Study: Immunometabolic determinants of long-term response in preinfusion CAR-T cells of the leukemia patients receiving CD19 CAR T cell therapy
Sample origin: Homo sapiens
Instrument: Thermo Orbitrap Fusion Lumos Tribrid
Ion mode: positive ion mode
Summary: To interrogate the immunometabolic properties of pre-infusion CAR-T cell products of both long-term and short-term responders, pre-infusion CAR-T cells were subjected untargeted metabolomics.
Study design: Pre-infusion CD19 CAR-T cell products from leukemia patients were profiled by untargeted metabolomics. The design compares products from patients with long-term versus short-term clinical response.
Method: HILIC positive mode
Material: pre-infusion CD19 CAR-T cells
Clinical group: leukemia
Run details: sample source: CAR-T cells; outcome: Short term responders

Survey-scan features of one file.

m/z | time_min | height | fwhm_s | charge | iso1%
221.0957 | 7.36 | 1.8e5 | 3 | - | -
213.0903 | 7.36 | 1.8e5 | 5 | - | -
370.0261 | 7.36 | 1.7e5 | 5 | - | -
157.1335 | 7.36 | 1.6e5 | 5 | - | -
257.0563 | 7.36 | 1.4e5 | 5 | - | -
251.9694 | 7.36 | 1.4e5 | 4 | - | -
770.2583 | 7.36 | 1.2e5 | 3 | - | -
618.2352 | 7.36 | 1.2e5 | 3 | - | -
245.0570 | 7.36 | 1.2e5 | 4 | - | -
87.0916 | 7.37 | 4.3e5 | 13 | - | -
127.0866 | 7.37 | 3.7e5 | 22 | - | -
715.3028 | 7.37 | 2.0e5 | 4 | - | -
267.0961 | 7.37 | 1.9e5 | 5 | - | -
640.2180 | 7.37 | 1.7e5 | 4 | 1 | 42
298.1547 | 7.37 | 1.4e5 | 5 | - | -
217.0619 | 7.37 | 1.1e5 | 4 | - | -
195.0799 | 7.37 | 1.0e5 | 5 | - | -
129.1022 | 7.38 | 5.1e5 | 25 | - | -
245.1142 | 7.38 | 2.4e5 | 5 | - | -
130.1590 | 7.39 | 1.0e6 | 3 | - | -
83.0603 | 7.39 | 5.2e5 | 21 | - | -
97.0759 | 7.40 | 4.1e5 | 12 | - | -
403.0289 | 7.41 | 1.1e5 | 5 | - | -
343.0255 | 7.41 | 1.1e5 | 4 | - | -
450.0504 | 7.41 | 9.9e4 | 4 | - | -
368.0474 | 7.42 | 3.1e5 | 7 | - | -
341.0286 | 7.42 | 2.7e5 | 5 | - | -
130.1590 | 7.43 | 1.0e6 | 2 | - | -
110.0269 | 7.43 | 4.0e5 | 3 | - | -
271.9730 | 7.44 | 1.3e5 | 14 | - | -
462.9197 | 7.44 | 1.2e5 | 15 | - | -
244.9541 | 7.45 | 1.6e5 | 14 | - | -
235.9942 | 7.45 | 1.3e5 | 5 | - | -
414.0717 | 7.45 | 1.3e5 | 5 | - | -
153.9909 | 7.45 | 2.7e5 | 5 | - | -
124.0523 | 7.46 | 4.2e5 | 24 | - | -
302.9397 | 7.47 | 4.6e5 | 25 | 1 | 17
169.9858 | 7.47 | 1.1e5 | 5 | - | -
87.0916 | 7.49 | 4.1e5 | 4 | - | -
83.0603 | 7.50 | 5.7e5 | 3 | - | -
324.9215 | 7.50 | 1.1e5 | 19 | - | -
97.0760 | 7.51 | 4.2e5 | 3 | - | -
324.1837 | 7.51 | 9.6e4 | 38 | - | -
131.0815 | 7.52 | 3.1e5 | 12 | - | -
267.0092 | 7.53 | 1.9e5 | 23 | - | -
130.1590 | 7.54 | 1.1e6 | 7 | - | -
242.9729 | 7.54 | 1.0e5 | 21 | - | -
83.0603 | 7.55 | 6.0e5 | 5 | - | -
326.9760 | 7.55 | 2.5e5 | 22 | - | -
122.0964 | 7.56 | 7.0e5 | 6 | - | -
87.0916 | 7.56 | 4.5e5 | 3 | - | -
380.9169 | 7.56 | 1.5e5 | 25 | - | -
132.0766 | 7.57 | 4.1e5 | 2 | - | -
81.0447 | 7.57 | 2.6e5 | 119 | - | -
404.9533 | 7.57 | 1.5e5 | 24 | - | -
123.0553 | 7.58 | 4.5e5 | 38 | - | -
124.0523 | 7.59 | 5.2e5 | 10 | - | -
134.0188 | 7.59 | 1.6e5 | 7 | - | -
97.0759 | 7.60 | 4.6e5 | 5 | - | -
147.0765 | 7.60 | 1.4e5 | 8 | - | -
132.0655 | 7.61 | 6.3e5 | 4 | - | -
176.0295 | 7.62 | 1.3e5 | 8 | - | -
87.0916 | 7.63 | 5.0e5 | 6 | - | -
90.0549 | 7.63 | 1.6e5 | 10 | - | -
162.9069 | 7.64 | 2.0e5 | 26 | - | -
83.0603 | 7.65 | 6.0e5 | 7 | - | -
146.0925 | 7.65 | 4.8e5 | 8 | - | -
264.0972 | 7.67 | 1.3e5 | 11 | - | -
130.1590 | 7.67 | 1.2e6 | 8 | - | -
242.1153 | 7.67 | 4.1e5 | 11 | - | -
154.0587 | 7.67 | 1.0e5 | 9 | - | -
96.0443 | 7.70 | 3.0e5 | 49 | - | -
188.1030 | 7.70 | 1.7e5 | 9 | - | -
244.9799 | 7.71 | 1.5e5 | 8 | - | -
122.0964 | 7.73 | 6.8e5 | 7 | - | -
124.0523 | 7.73 | 4.4e5 | 6 | - | -
164.9299 | 7.73 | 2.8e5 | 25 | - | -
80.9478 | 7.73 | 2.0e5 | 26 | - | -
107.9668 | 7.74 | 2.9e5 | 27 | - | -
124.0523 | 7.75 | 4.8e5 | 3 | - | -
97.0759 | 7.75 | 4.4e5 | 5 | - | -
142.9481 | 7.75 | 3.3e5 | 25 | - | -
236.9983 | 7.75 | 2.4e5 | 25 | - | -
266.1728 | 7.75 | 1.9e5 | 69 | - | -
258.9802 | 7.75 | 1.2e5 | 26 | - | -
225.2075 | 7.76 | 5.7e5 | 52 | - | -
83.0603 | 7.77 | 5.6e5 | 4 | - | -
217.0617 | 7.79 | 5.4e5 | 4 | 1 | 7
264.1594 | 7.79 | 2.1e5 | 89 | 1 | 19
239.0438 | 7.79 | 2.0e5 | 4 | - | -
195.0798 | 7.80 | 5.9e5 | 4 | - | -
83.0603 | 7.82 | 6.3e5 | 4 | - | -
97.0759 | 7.82 | 4.1e5 | 4 | - | -
393.0535 | 7.83 | 3.7e5 | 7 | 1 | 14
417.0981 | 7.83 | 1.6e5 | 8 | - | -
420.0726 | 7.84 | 2.1e5 | 8 | - | -
455.0536 | 7.84 | 1.5e5 | 7 | - | -
92.0368 | 7.84 | 1.4e5 | 109 | - | -
164.0294 | 7.84 | 1.4e5 | 4 | - | -
130.1590 | 7.86 | 1.1e6 | 5 | - | -
97.0760 | 7.86 | 4.6e5 | 6 | - | -
160.1332 | 7.86 | 2.6e5 | 8 | - | -
391.0579 | 7.86 | 1.0e5 | 5 | - | -
125.1073 | 7.87 | 3.7e5 | 114 | - | -
291.0217 | 7.87 | 1.8e5 | 5 | - | -
90.0549 | 7.88 | 9.9e5 | 3 | - | -
423.0642 | 7.88 | 7.2e5 | 13 | 1 | 13
450.0830 | 7.88 | 3.7e5 | 12 | 1 | 19
203.2199 | 7.88 | 2.7e5 | 119 | - | -
117.0658 | 7.88 | 1.9e5 | 8 | - | -
252.1572 | 7.88 | 1.0e5 | 59 | - | -
104.0706 | 7.89 | 8.4e5 | 10 | 1 | 6
337.0997 | 7.89 | 4.0e5 | 26 | 1 | 14
369.0757 | 7.89 | 3.7e5 | 6 | - | -
447.1085 | 7.89 | 3.6e5 | 11 | 1 | 13
387.0873 | 7.89 | 2.2e5 | 10 | - | -
633.1376 | 7.89 | 1.4e5 | 10 | - | -
350.1056 | 7.89 | 1.1e5 | 8 | - | -
129.0658 | 7.89 | 6.6e5 | 6 | - | -
347.0941 | 7.89 | 6.2e5 | 6 | 1 | 10
87.0917 | 7.89 | 4.1e5 | 12 | - | -
86.0600 | 7.89 | 2.9e5 | 11 | - | -
247.0578 | 7.90 | 4.4e5 | 12 | - | -
120.0655 | 7.91 | 5.7e5 | 9 | - | -
123.0553 | 7.91 | 4.4e5 | 24 | - | -
729.2025 | 7.91 | 1.6e5 | 9 | - | -
74.0600 | 7.91 | 1.3e5 | 13 | - | -
792.1981 | 7.91 | 1.2e5 | 8 | - | -
361.0745 | 7.92 | 1.0e6 | 8 | - | -
333.0794 | 7.92 | 1.0e6 | 10 | 1 | 12
126.1365 | 7.92 | 6.2e5 | 13 | - | -
351.0689 | 7.92 | 5.0e5 | 11 | 1 | 12
124.0523 | 7.92 | 4.9e5 | 16 | - | -
349.1318 | 7.92 | 3.4e5 | 8 | - | -
87.0440 | 7.92 | 2.7e5 | 9 | - | -
91.2755 | 7.92 | 2.1e5 | 8 | - | -
85.0284 | 7.92 | 1.9e5 | 9 | - | -
102.0549 | 7.92 | 1.5e5 | 11 | - | -
100.0757 | 7.93 | 3.0e5 | 66 | - | -
127.0390 | 7.93 | 2.5e5 | 8 | - | -
343.1236 | 7.93 | 2.2e5 | 7 | - | -
241.0708 | 7.93 | 1.6e5 | 28 | - | -
91.2773 | 7.93 | 1.5e5 | 8 | - | -
367.1497 | 7.93 | 1.3e5 | 6 | - | -
224.0950 | 7.93 | 1.3e5 | 48 | - | -
360.1278 | 7.93 | 1.3e5 | 15 | - | -
452.0617 | 7.93 | 1.1e5 | 8 | - | -
251.9697 | 7.93 | 1.1e5 | 14 | - | -
145.0496 | 7.93 | 9.9e4 | 8 | - | -
97.0283 | 7.94 | 3.0e5 | 6 | - | -
379.0845 | 7.95 | 3.7e5 | 8 | 1 | 14
368.1130 | 7.95 | 3.4e5 | 8 | - | -
406.1319 | 7.95 | 2.9e5 | 8 | - | -
386.1241 | 7.95 | 2.6e5 | 20 | - | -
174.0873 | 7.95 | 2.2e5 | 8 | - | -
217.1296 | 7.95 | 2.0e5 | 8 | - | -
295.1026 | 7.95 | 1.8e5 | 28 | - | -
101.0597 | 7.95 | 1.6e5 | 8 | - | -
335.0712 | 7.95 | 1.1e5 | 17 | - | -
381.1004 | 7.96 | 3.7e5 | 8 | 1 | 14
178.2828 | 7.96 | 1.9e5 | 4 | - | -
362.0974 | 7.96 | 1.9e5 | 8 | 2 | 43
603.2040 | 7.96 | 1.7e5 | 9 | 1 | 32
501.1987 | 7.96 | 1.4e5 | 11 | - | -
381.0792 | 7.97 | 6.5e5 | 8 | 1 | 14
365.1270 | 7.97 | 5.3e5 | 6 | - | -
707.2205 | 7.97 | 3.8e5 | 8 | 1 | 29
325.1130 | 7.97 | 2.7e5 | 8 | 1 | 17
365.1401 | 7.97 | 2.5e5 | 8 | - | -
677.2105 | 7.97 | 2.3e5 | 10 | 1 | 38
331.1431 | 7.97 | 2.2e5 | 28 | - | -
178.2860 | 7.97 | 1.6e5 | 8 | - | -
358.1348 | 7.97 | 1.5e5 | 7 | - | -
533.1549 | 7.97 | 1.2e5 | 6 | 2 | 59
97.0759 | 7.98 | 5.0e5 | 4 | - | -
441.0917 | 7.98 | 1.9e5 | 11 | - | -
362.0778 | 7.98 | 1.4e5 | 7 | - | -
156.1131 | 7.98 | 1.3e5 | 69 | - | -
459.0639 | 7.98 | 1.0e5 | 7 | - | -
130.1590 | 7.99 | 1.2e6 | 4 | - | -
131.1178 | 7.99 | 1.1e6 | 15 | - | -
359.1247 | 7.99 | 8.8e5 | 26 | - | -
83.0603 | 7.99 | 5.7e5 | 2 | - | -
430.1616 | 7.99 | 4.3e5 | 12 | 1 | 23
765.1790 | 7.99 | 2.2e5 | 10 | - | -
148.0427 | 7.99 | 1.7e5 | 4 | - | -
351.0896 | 7.99 | 1.3e5 | 10 | - | -
457.1613 | 7.99 | 1.2e5 | 11 | - | -
146.1176 | 8.00 | 8.5e5 | 7 | 1 | 9
485.0641 | 8.01 | 3.9e5 | 13 | 1 | 17
255.1010 | 8.01 | 1.6e5 | 10 | - | -
579.1141 | 8.01 | 1.1e5 | 9 | - | -
126.1365 | 8.02 | 5.7e5 | 10 | - | -
462.1193 | 8.02 | 1.3e5 | 6 | - | -
269.0397 | 8.03 | 3.3e5 | 5 | - | -
291.0217 | 8.03 | 1.9e5 | 4 | - | -
303.0682 | 8.03 | 1.0e5 | 10 | - | -
211.0123 | 8.04 | 1.1e5 | 22 | - | -
122.0964 | 8.05 | 7.2e5 | 22 | - | -
83.0603 | 8.05 | 6.3e5 | 5 | 1 | 7
334.1110 | 8.05 | 4.0e5 | 9 | - | -
312.1291 | 8.05 | 3.0e5 | 8 | - | -
75.0997 | 8.05 | 9.7e4 | 89 | - | -
203.1138 | 8.07 | 1.2e5 | 8 | - | -
393.0535 | 8.08 | 2.9e5 | 15 | 1 | 13
345.0457 | 8.08 | 1.7e5 | 5 | - | -
130.1590 | 8.08 | 1.2e6 | 14 | - | -
107.9668 | 8.08 | 1.6e5 | 20 | - | -
420.0726 | 8.09 | 1.7e5 | 14 | - | -
417.0981 | 8.09 | 1.1e5 | 12 | - | -
367.0277 | 8.09 | 1.0e5 | 4 | - | -
124.0523 | 8.10 | 4.9e5 | 5 | - | -
277.0829 | 8.10 | 1.6e5 | 10 | - | -
302.9397 | 8.10 | 1.2e5 | 10 | - | -
97.0760 | 8.11 | 4.3e5 | 8 | - | -
257.0898 | 8.13 | 2.4e5 | 10 | - | -
87.0916 | 8.14 | 4.6e5 | 7 | - | -
279.0717 | 8.14 | 1.2e5 | 8 | - | -
252.1443 | 8.15 | 2.5e5 | 6 | - | -
338.0507 | 8.17 | 3.2e5 | 8 | - | -
400.0508 | 8.17 | 2.9e5 | 8 | - | -
178.2846 | 8.17 | 2.2e5 | 3 | - | -
365.0696 | 8.17 | 2.2e5 | 7 | - | -
122.0812 | 8.18 | 6.0e5 | 43 | - | -
126.1365 | 8.18 | 5.3e5 | 14 | 1 | 8
197.1033 | 8.18 | 4.4e5 | 9 | - | -
158.1539 | 8.18 | 1.3e5 | 92 | - | -
248.0659 | 8.18 | 1.3e5 | 7 | - | -
362.0952 | 8.18 | 1.1e5 | 8 | - | -
97.0760 | 8.19 | 5.2e5 | 4 | - | -
87.0916 | 8.19 | 4.5e5 | 3 | - | -
226.0840 | 8.19 | 3.3e5 | 7 | - | -
120.0808 | 8.19 | 1.1e5 | 77 | - | -
221.0186 | 8.20 | 5.2e5 | 7 | - | -
296.0661 | 8.20 | 2.2e5 | 6 | - | -
184.0734 | 8.20 | 1.4e5 | 8 | - | -
336.0876 | 8.20 | 1.2e5 | 7 | - | -
515.2129 | 8.20 | 9.7e4 | 5 | - | -
104.1070 | 8.21 | 3.6e5 | 7 | - | -
592.1974 | 8.21 | 2.1e5 | 6 | 1 | 29
537.1947 | 8.21 | 1.6e5 | 5 | - | -
122.0964 | 8.22 | 7.1e5 | 7 | - | -
84.0443 | 8.23 | 6.4e5 | 6 | - | -
83.0603 | 8.23 | 5.5e5 | 4 | - | -
191.0404 | 8.23 | 3.5e5 | 6 | - | -
101.0709 | 8.23 | 3.1e5 | 130 | - | -
455.0537 | 8.23 | 1.9e5 | 15 | - | -
169.0583 | 8.23 | 1.1e5 | 5 | - | -
124.0523 | 8.24 | 5.0e5 | 9 | - | -
166.0532 | 8.24 | 1.5e5 | 9 | - | -
83.0603 | 8.27 | 5.7e5 | 3 | - | -
161.0920 | 8.28 | 2.0e5 | 14 | - | -
150.0138 | 8.29 | 1.5e5 | 5 | - | -
258.9802 | 8.29 | 1.1e5 | 8 | - | -
87.0916 | 8.30 | 4.4e5 | 9 | - | -
106.0498 | 8.30 | 3.4e5 | 5 | - | -
164.9300 | 8.30 | 3.2e5 | 8 | - | -
241.0233 | 8.30 | 1.1e5 | 17 | - | -
255.1009 | 8.31 | 1.2e5 | 10 | - | -
236.9983 | 8.31 | 4.8e5 | 19 | - | -
80.9478 | 8.31 | 1.1e5 | 22 | - | -
162.9069 | 8.32 | 1.5e5 | 22 | - | -
133.0607 | 8.34 | 7.4e5 | 2 | - | -
354.0772 | 8.34 | 1.1e5 | 9 | - | -
83.0603 | 8.35 | 5.9e5 | 4 | - | -
97.0760 | 8.35 | 4.4e5 | 29 | - | -
111.0916 | 8.35 | 1.3e5 | 107 | - | -
277.0830 | 8.35 | 1.1e5 | 8 | - | -
288.2031 | 8.36 | 3.1e5 | 9 | 1 | 16
385.1289 | 8.37 | 6.4e5 | 6 | 1 | 9
405.2092 | 8.37 | 2.0e5 | 7 | - | -
232.0364 | 8.38 | 9.7e4 | 5 | - | -
87.0553 | 8.39 | 2.5e5 | 32 | - | -
306.1596 | 8.39 | 1.5e5 | 6 | - | -
124.0523 | 8.39 | 4.7e5 | 10 | - | -
310.1139 | 8.39 | 2.4e5 | 10 | - | -
177.0247 | 8.39 | 2.2e5 | 8 | - | -
332.0953 | 8.40 | 3.9e5 | 9 | 1 | 15
475.0827 | 8.40 | 2.5e5 | 6 | - | -
274.0922 | 8.40 | 1.5e5 | 9 | - | -
83.0603 | 8.41 | 5.6e5 | 4 | - | -
195.0029 | 8.41 | 5.0e5 | 7 | - | -
198.0526 | 8.41 | 4.9e5 | 7 | - | -
453.1009 | 8.41 | 2.6e5 | 5 | - | -
431.1191 | 8.41 | 1.9e5 | 6 | - | -
497.0649 | 8.41 | 1.8e5 | 6 | - | -
198.0850 | 8.41 | 9.9e4 | 4 | - | -
379.9859 | 8.42 | 1.9e5 | 8 | - | -
138.0580 | 8.42 | 1.1e5 | 41 | - | -
176.1030 | 8.43 | 3.0e5 | 6 | - | -
159.0764 | 8.43 | 2.0e5 | 7 | - | -
379.0847 | 8.44 | 2.3e5 | 7 | - | -
430.0250 | 8.44 | 1.1e5 | 4 | - | -
342.9990 | 8.46 | 9.9e4 | 26 | - | -
115.0865 | 8.47 | 8.2e5 | 38 | - | -
87.0916 | 8.47 | 4.7e5 | 7 | - | -
361.1831 | 8.47 | 1.2e5 | 6 | - | -
241.0297 | 8.47 | 1.0e5 | 6 | - | -
122.0812 | 8.48 | 6.8e5 | 29 | - | -
124.0523 | 8.48 | 5.6e5 | 14 | 1 | 7
334.9281 | 8.48 | 2.5e5 | 5 | - | -
367.1211 | 8.48 | 1.8e5 | 7 | - | -
236.9513 | 8.48 | 1.4e5 | 4 | - | -
229.1184 | 8.48 | 1.1e5 | 16 | - | -
384.9672 | 8.49 | 2.6e5 | 4 | - | -
406.9492 | 8.49 | 1.9e5 | 4 | - | -
87.0916 | 8.50 | 4.6e5 | 5 | - | -
137.0585 | 8.50 | 1.1e5 | 5 | - | -
131.1178 | 8.50 | 1.1e6 | 23 | - | -
562.0319 | 8.50 | 2.4e5 | 5 | - | -
584.0139 | 8.50 | 1.1e5 | 4 | - | -
247.1290 | 8.50 | 1.1e5 | 10 | - | -
260.1969 | 8.50 | 9.9e4 | 9 | - | -
540.0503 | 8.51 | 2.7e5 | 5 | - | -
384.1150 | 8.51 | 2.2e5 | 5 | - | -
167.0896 | 8.53 | 3.1e5 | 155 | - | -
207.0975 | 8.53 | 1.9e5 | 9 | - | -
739.0966 | 8.53 | 1.8e5 | 6 | 1 | 32
717.1146 | 8.54 | 6.4e5 | 6 | 1 | 26
83.0603 | 8.54 | 5.9e5 | 3 | - | -
229.2024 | 8.54 | 5.8e5 | 6 | 1 | 12
267.0920 | 8.54 | 1.0e5 | 8 | - | -
131.1178 | 8.55 | 1.3e6 | 3 | - | -
695.1328 | 8.55 | 8.2e5 | 5 | 1 | 32
129.1022 | 8.55 | 3.6e5 | 66 | - | -
204.0866 | 8.55 | 1.7e5 | 9 | - | -
427.0447 | 8.55 | 1.6e5 | 7 | - | -
588.1103 | 8.55 | 1.5e5 | 6 | - | -
386.0264 | 8.55 | 1.2e5 | 8 | - | -
87.0168 | 8.55 | 1.1e5 | 7 | - | -
403.9903 | 8.55 | 1.0e5 | 5 | - | -
190.0904 | 8.56 | 2.1e5 | 7 | - | -
349.1175 | 8.57 | 1.0e6 | 7 | 1 | 15
333.0865 | 8.57 | 4.6e5 | 5 | - | -
90.0913 | 8.57 | 3.7e5 | 102 | - | -
137.0588 | 8.57 | 3.5e5 | 8 | - | -
246.1099 | 8.57 | 3.2e5 | 7 | 1 | 14
358.1039 | 8.57 | 2.3e5 | 7 | - | -
147.0223 | 8.57 | 2.0e5 | 28 | - | -
393.0374 | 8.57 | 1.8e5 | 8 | - | -
164.0566 | 8.57 | 1.4e5 | 9 | - | -
311.1240 | 8.57 | 1.1e5 | 6 | - | -
119.0352 | 8.57 | 1.0e5 | 8 | - | -
266.0884 | 8.58 | 1.1e6 | 7 | - | -
122.0964 | 8.58 | 7.4e5 | 22 | - | -
380.1486 | 8.58 | 4.0e5 | 6 | 1 | 19
426.0478 | 8.58 | 3.8e5 | 7 | - | -
490.0109 | 8.58 | 3.0e5 | 7 | - | -
511.9929 | 8.58 | 2.4e5 | 8 | - | -
248.0907 | 8.58 | 1.7e5 | 8 | - | -
263.0888 | 8.58 | 1.4e5 | 7 | - | -
141.0785 | 8.58 | 1.3e5 | 5 | - | -
278.1607 | 8.58 | 1.2e5 | 2 | - | -
99.0916 | 8.58 | 9.9e4 | 12 | - | -
170.1651 | 8.59 | 8.8e5 | 6 | 1 | 11
230.1137 | 8.59 | 1.7e5 | 9 | - | -
355.0689 | 8.59 | 1.1e5 | 7 | - | -
248.1242 | 8.60 | 8.3e5 | 9 | 1 | 9
83.0603 | 8.60 | 5.7e5 | 3 | - | -
178.2850 | 8.60 | 2.0e5 | 3 | - | -
231.0977 | 8.60 | 1.6e5 | 9 | - | -
87.0917 | 8.60 | 5.3e5 | 12 | - | -
287.2442 | 8.60 | 1.6e5 | 4 | - | -
115.0865 | 8.61 | 8.7e5 | 33 | - | -
142.9481 | 8.61 | 6.6e5 | 13 | - | -
193.0640 | 8.62 | 1.3e5 | 33 | - | -
716.0693 | 8.62 | 1.1e5 | 5 | - | -
264.0728 | 8.62 | 1.0e5 | 9 | - | -
694.0874 | 8.63 | 2.6e5 | 5 | 1 | 23
183.0941 | 8.63 | 2.1e5 | 28 | - | -
372.9790 | 8.63 | 1.2e5 | 29 | - | -
361.0656 | 8.64 | 1.2e5 | 12 | - | -
129.1022 | 8.65 | 3.7e5 | 14 | - | -
693.0423 | 8.65 | 3.2e5 | 4 | 1 | 23
177.0871 | 8.65 | 2.1e5 | 8 | - | -
342.0699 | 8.65 | 1.2e5 | 5 | - | -
671.0607 | 8.66 | 5.7e5 | 4 | 1 | 22
97.0283 | 8.66 | 5.7e5 | 5 | - | -
229.0038 | 8.66 | 5.2e5 | 20 | - | -
649.0788 | 8.66 | 4.5e5 | 4 | 1 | 24
466.9838 | 8.66 | 4.3e5 | 5 | - | -
460.1938 | 8.66 | 2.0e5 | 5 | - | -
165.0509 | 8.66 | 2.0e5 | 45 | - | -
205.0036 | 8.66 | 1.5e5 | 19 | - | -
166.0674 | 8.66 | 1.3e5 | 26 | - | -
213.0159 | 8.66 | 1.2e5 | 5 | - | -
130.1590 | 8.67 | 1.1e6 | 4 | - | -
228.0198 | 8.67 | 9.4e5 | 23 | - | -
210.9931 | 8.67 | 7.9e5 | 21 | - | -
122.0964 | 8.67 | 7.7e5 | 9 | - | -
364.0654 | 8.67 | 4.2e5 | 6 | - | -
96.0443 | 8.67 | 3.7e5 | 54 | - | -
488.9657 | 8.67 | 2.3e5 | 6 | - | -
121.0841 | 8.67 | 2.0e5 | 41 | - | -
106.0862 | 8.67 | 1.5e5 | 82 | - | -
188.0918 | 8.67 | 1.4e5 | 10 | - | -
199.9991 | 8.67 | 1.4e5 | 55 | - | -
404.0168 | 8.67 | 1.2e5 | 5 | - | -
180.9785 | 8.67 | 1.0e5 | 47 | - | -
206.1023 | 8.68 | 1.2e6 | 8 | 1 | 10
